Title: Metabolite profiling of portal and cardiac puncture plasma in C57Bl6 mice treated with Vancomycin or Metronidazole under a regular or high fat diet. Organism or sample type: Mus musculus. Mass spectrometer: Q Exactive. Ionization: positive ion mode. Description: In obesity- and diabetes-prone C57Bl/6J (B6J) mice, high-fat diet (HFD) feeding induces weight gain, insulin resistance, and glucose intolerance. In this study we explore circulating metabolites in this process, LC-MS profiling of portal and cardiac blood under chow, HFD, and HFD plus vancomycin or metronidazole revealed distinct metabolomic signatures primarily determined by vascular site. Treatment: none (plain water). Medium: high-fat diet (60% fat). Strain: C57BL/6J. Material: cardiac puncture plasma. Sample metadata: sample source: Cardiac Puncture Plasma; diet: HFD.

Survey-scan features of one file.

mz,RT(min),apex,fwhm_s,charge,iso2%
160.132,6.58,5.3e5,3,1,-
291.043,6.58,4.9e5,3,1,-
354.799,6.58,1.7e5,2,-,-
790.566,6.59,2.2e6,3,1,-
790.603,6.59,9.5e5,3,1,10
520.330,6.59,9.1e5,3,1,-
489.223,6.59,3.6e5,3,1,-
249.105,6.59,1.6e6,3,1,-
354.182,6.59,1.3e6,3,1,-
454.386,6.59,2.9e5,3,-,-
280.073,6.59,2.8e5,3,1,-
245.184,6.59,2.6e5,3,-,-
376.164,6.59,2.3e5,3,1,-
780.618,6.59,1.7e5,2,1,-
155.081,6.60,2.8e5,3,1,-
350.180,6.60,2.3e5,3,1,-
604.350,6.60,7.0e5,4,1,7
766.603,6.60,3.5e5,3,1,13
286.128,6.60,2.5e5,3,1,-
766.568,6.60,2.2e6,3,1,-
340.282,6.60,2.3e5,2,2,-
372.161,6.60,2.3e5,3,1,-
259.103,6.61,2.7e5,3,1,-
415.300,6.61,3.6e5,3,1,-
89.616,6.61,2.5e5,1,-,-
86.948,6.62,2.9e5,1,-,-
89.617,6.63,3.5e5,2,-,-
427.386,6.63,3.1e5,3,-,-
448.339,6.63,1.7e5,4,1,-
89.615,6.63,2.2e5,2,-,-
272.256,6.63,1.9e5,4,-,-
796.576,6.64,2.1e6,4,1,-
792.582,6.64,1.4e6,4,1,-
146.092,6.64,5.4e5,4,1,-
796.612,6.65,1.0e6,5,1,-
87.062,6.66,2.8e6,1,-,-
792.545,6.66,4.5e5,3,1,-
87.171,6.66,4.1e5,3,-,-
146.059,6.66,2.1e5,2,-,-
87.060,6.67,2.3e6,3,-,-
159.091,6.67,4.8e5,3,-,-
195.639,6.67,4.4e5,3,-,-
87.285,6.67,2.3e5,1,-,-
428.371,6.67,1.3e6,3,1,4
195.889,6.67,1.7e5,3,-,-
234.068,6.68,2.4e6,3,1,2
798.588,6.68,4.3e5,6,1,-
426.355,6.68,2.6e6,3,1,-
196.141,6.68,1.9e5,1,-,-
778.531,6.69,3.8e5,4,1,-
237.085,6.69,1.7e5,2,-,-
742.569,6.69,5.9e5,3,1,-
362.295,6.69,1.9e5,3,-,-
87.508,6.69,2.4e6,1,-,-
87.174,6.69,1.5e6,3,-,-
87.619,6.69,4.5e5,1,-,-
87.172,6.70,7.9e5,2,-,-
787.671,6.70,7.3e5,3,-,-
301.119,6.70,3.0e5,2,-,-
87.508,6.70,2.8e6,3,-,-
787.520,6.70,6.1e5,3,-,-
196.646,6.70,5.9e5,2,-,-
87.619,6.70,5.3e5,3,-,-
196.897,6.70,2.3e5,3,-,-
84.282,6.71,1.9e6,1,-,-
754.531,6.71,4.4e5,4,1,-
771.599,6.71,3.4e5,2,-,-
117.065,6.71,3.2e5,3,-,-
87.733,6.71,2.5e5,3,-,-
84.393,6.71,1.0e6,1,-,-
87.622,6.71,5.5e5,3,-,-
84.505,6.71,4.0e5,2,-,-
144.981,6.71,3.1e5,3,-,-
770.561,6.72,8.4e5,3,1,-
193.095,6.72,1.8e5,1,-,-
772.613,6.73,5.7e5,4,1,-
84.059,6.73,2.9e5,5,-,-
209.091,6.73,2.5e5,3,-,-
84.058,6.73,2.0e5,5,-,-
159.975,6.73,1.9e5,6,-,-
399.355,6.73,2.0e5,3,-,-
424.339,6.73,4.5e5,4,-,-
87.622,6.74,1.7e5,2,-,-
84.507,6.75,2.6e6,4,-,-
84.619,6.75,1.2e6,5,-,-
84.730,6.75,2.2e5,4,-,-
184.072,6.75,1.3e6,12,-,-
189.639,6.75,8.6e5,5,2,-
270.216,6.75,2.0e5,2,-,-
425.343,6.75,1.9e5,2,-,-
759.657,6.76,3.7e5,5,1,64
639.904,6.76,1.9e5,5,-,-
189.889,6.76,3.1e5,5,-,-
759.508,6.77,7.3e5,4,-,-
84.617,6.77,6.3e5,5,-,-
400.339,6.77,2.7e6,3,1,-
763.592,6.78,2.8e6,6,1,-
744.584,6.78,2.1e6,3,1,-
744.547,6.78,1.9e6,3,1,-
746.562,6.78,1.4e6,4,1,-
